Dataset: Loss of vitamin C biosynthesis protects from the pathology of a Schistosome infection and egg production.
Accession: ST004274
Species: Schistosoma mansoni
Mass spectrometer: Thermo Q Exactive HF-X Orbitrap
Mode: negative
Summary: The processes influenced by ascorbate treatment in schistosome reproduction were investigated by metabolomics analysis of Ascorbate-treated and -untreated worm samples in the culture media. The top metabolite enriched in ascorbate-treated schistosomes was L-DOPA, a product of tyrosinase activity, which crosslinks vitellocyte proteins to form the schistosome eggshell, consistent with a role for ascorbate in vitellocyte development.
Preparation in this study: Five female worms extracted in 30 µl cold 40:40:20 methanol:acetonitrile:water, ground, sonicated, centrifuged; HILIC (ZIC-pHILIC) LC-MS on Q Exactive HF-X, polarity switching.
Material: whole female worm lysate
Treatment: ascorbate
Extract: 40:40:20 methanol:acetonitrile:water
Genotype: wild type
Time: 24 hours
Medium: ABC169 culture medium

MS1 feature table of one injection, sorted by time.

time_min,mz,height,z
7.38,318.010,1.3e5,-
7.38,137.940,1.3e5,-
7.38,683.064,1.2e5,-
7.38,97.029,1.2e5,-
7.38,260.036,1.0e5,-
7.40,268.104,2.4e6,1
7.40,71.014,2.0e6,-
7.40,136.040,2.0e6,-
7.40,101.024,1.8e6,-
7.40,143.035,9.5e5,-
7.40,245.043,8.8e5,-
7.40,214.974,7.0e5,-
7.40,74.025,6.6e5,-
7.40,215.027,6.5e5,-
7.40,161.057,4.7e5,-
7.40,184.028,4.1e5,-
7.40,131.035,4.0e5,-
7.40,197.022,3.3e5,-
7.40,170.057,3.1e5,-
7.40,140.072,2.8e5,-
7.40,191.056,2.6e5,-
7.40,199.070,2.5e5,-
7.40,149.045,2.3e5,-
7.40,236.078,2.3e5,-
7.40,145.999,1.7e5,-
7.40,607.133,1.6e5,-
7.40,255.309,1.2e5,-
7.42,167.021,1.4e6,-
7.42,85.029,8.2e5,-
7.42,142.998,7.5e5,-
7.42,89.037,7.3e5,-
7.42,215.091,6.9e5,-
7.42,165.040,5.2e5,-
7.42,215.039,4.7e5,-
7.42,165.015,4.4e5,-
7.42,225.405,3.9e5,-
7.42,217.089,2.5e5,-
7.42,77.040,2.1e5,-
7.42,300.491,2.1e5,-
7.42,83.014,2.0e5,-
7.42,253.915,1.9e5,-
7.42,184.061,1.8e5,-
7.42,234.030,1.8e5,-
7.42,205.053,1.8e5,-
7.42,112.016,1.8e5,-
7.42,255.239,1.7e5,-
7.42,237.125,1.5e5,-
7.42,215.044,1.2e5,-
7.44,139.043,2.3e6,-
7.44,170.043,1.0e6,-
7.44,327.093,5.8e5,-
7.44,319.007,3.5e5,-
7.44,95.014,3.3e5,-
7.44,350.031,2.3e5,-
7.44,94.030,1.4e5,-
7.44,77.882,1.3e5,-
7.45,161.046,1.3e6,-
7.45,165.058,1.2e6,-
7.45,116.035,5.2e5,-
7.45,225.407,3.8e5,-
7.45,753.234,2.6e5,-
7.45,137.044,1.8e5,-
7.45,326.096,1.8e5,-
7.45,293.010,1.8e5,-
7.45,117.056,1.8e5,-
7.45,77.871,1.6e5,-
7.45,77.826,1.5e5,-
7.47,165.021,1.0e6,-
7.47,142.998,5.5e5,-
7.47,228.064,5.5e5,-
7.47,165.023,5.4e5,-
7.47,165.026,3.1e5,-
7.47,214.976,2.6e5,-
7.47,96.922,1.9e5,-
7.49,164.981,1.3e6,-
7.49,114.034,1.8e5,-
7.49,234.010,1.5e5,-
7.49,156.998,1.4e5,-
7.51,196.065,2.3e5,-
7.51,361.007,2.3e5,-
7.51,86.025,1.9e5,-
7.51,285.271,1.5e5,-
7.51,158.061,1.2e5,-
7.51,300.120,1.2e5,-
7.51,321.050,1.1e5,-
7.53,231.099,1.7e6,1
7.53,197.808,9.0e5,-
7.53,195.811,6.4e5,-
7.53,218.078,4.9e5,-
7.53,325.125,4.5e5,-
7.53,302.136,4.0e5,-
7.53,199.805,3.5e5,-
7.53,418.112,2.0e5,-
7.53,363.067,2.0e5,-
7.53,132.946,1.7e5,-
7.53,136.862,1.6e5,-
7.53,87.027,1.5e5,-
7.53,280.926,1.2e5,-
7.55,156.999,3.6e5,-
7.57,88.056,1.6e6,-
7.57,210.932,4.5e5,-
7.57,255.238,2.2e5,-
7.57,169.098,1.6e5,-
7.57,126.020,1.4e5,-
7.57,165.002,1.4e5,-
7.57,187.109,1.2e5,-
7.59,134.865,1.1e6,-
7.59,165.060,1.0e6,-
7.59,399.144,7.8e5,-
7.59,162.839,6.8e5,-
7.59,160.842,5.3e5,-
7.59,246.057,3.6e5,-
7.59,435.173,3.4e5,-
7.59,354.131,2.7e5,-
7.59,198.954,2.0e5,-
7.59,157.006,1.8e5,-
7.59,327.182,1.7e5,-
7.59,332.916,1.7e5,-
7.59,594.062,1.5e5,-
7.59,136.892,1.4e5,-
7.59,385.975,1.4e5,-
7.59,141.056,1.1e5,-
7.59,158.046,9.9e4,-
7.61,92.928,1.8e6,-
7.61,130.957,1.7e6,-
7.61,208.935,1.2e6,-
7.61,142.999,1.2e6,-
7.61,94.925,1.1e6,-
7.61,165.058,9.8e5,-
7.61,150.031,7.5e5,-
7.61,188.068,6.3e5,-
7.61,576.031,5.8e5,1
7.61,145.014,5.6e5,-
7.61,698.079,5.3e5,1
7.61,116.025,4.7e5,-
7.61,147.030,4.7e5,-
7.61,134.895,4.3e5,-
7.61,330.919,3.3e5,-
7.61,77.040,3.3e5,-
7.61,720.061,3.2e5,-
7.61,245.089,2.4e5,-
7.61,359.157,2.1e5,-
7.61,287.054,2.0e5,-
7.61,549.113,1.9e5,-
7.61,184.984,1.9e5,-
7.61,176.056,1.7e5,-
7.61,248.054,1.7e5,-
7.61,235.021,1.7e5,-
7.61,260.979,1.5e5,-
7.61,312.909,1.5e5,-
7.61,209.934,1.3e5,-
7.61,276.932,1.3e5,-
7.61,145.073,1.3e5,-
7.61,207.051,1.2e5,-
7.61,145.076,1.2e5,-
7.62,132.868,2.1e6,-
7.62,237.092,1.8e6,-
7.62,98.967,1.6e6,-
7.62,130.062,1.1e6,-
7.62,165.015,9.2e5,-
7.62,108.902,7.9e5,-
7.62,132.954,7.1e5,-
7.62,110.899,6.1e5,-
7.62,136.863,6.1e5,-
7.62,183.036,5.4e5,-
7.62,258.921,4.4e5,-
7.62,115.004,4.1e5,-
7.62,125.036,3.8e5,-
7.62,166.039,3.7e5,-
7.62,122.024,3.4e5,-
7.62,313.113,3.0e5,-
7.62,249.012,2.7e5,-
7.62,210.983,2.6e5,-
7.62,94.991,2.6e5,-
7.62,139.007,1.7e5,-
7.62,96.009,1.3e5,-
7.62,176.981,1.3e5,-
7.62,148.018,1.3e5,-
7.64,181.039,1.7e6,-
7.64,203.021,1.4e6,-
7.64,205.018,4.6e5,-
7.64,79.957,3.7e5,-
7.64,101.072,3.4e5,-
7.64,291.131,2.6e5,-
7.64,308.099,2.2e5,-
7.64,137.036,1.5e5,-
7.64,227.165,1.4e5,-
7.64,166.015,1.3e5,-
7.64,202.072,1.1e5,-
7.66,245.114,2.6e6,1
7.66,288.120,1.0e6,-
7.66,218.994,4.2e5,-
7.66,88.004,3.5e5,-
7.66,107.025,2.6e5,-
7.66,225.985,2.0e5,-
7.66,331.072,1.8e5,-
7.66,350.049,1.5e5,-
7.66,153.030,1.5e5,-
7.66,578.027,1.4e5,-
7.66,224.166,1.3e5,-
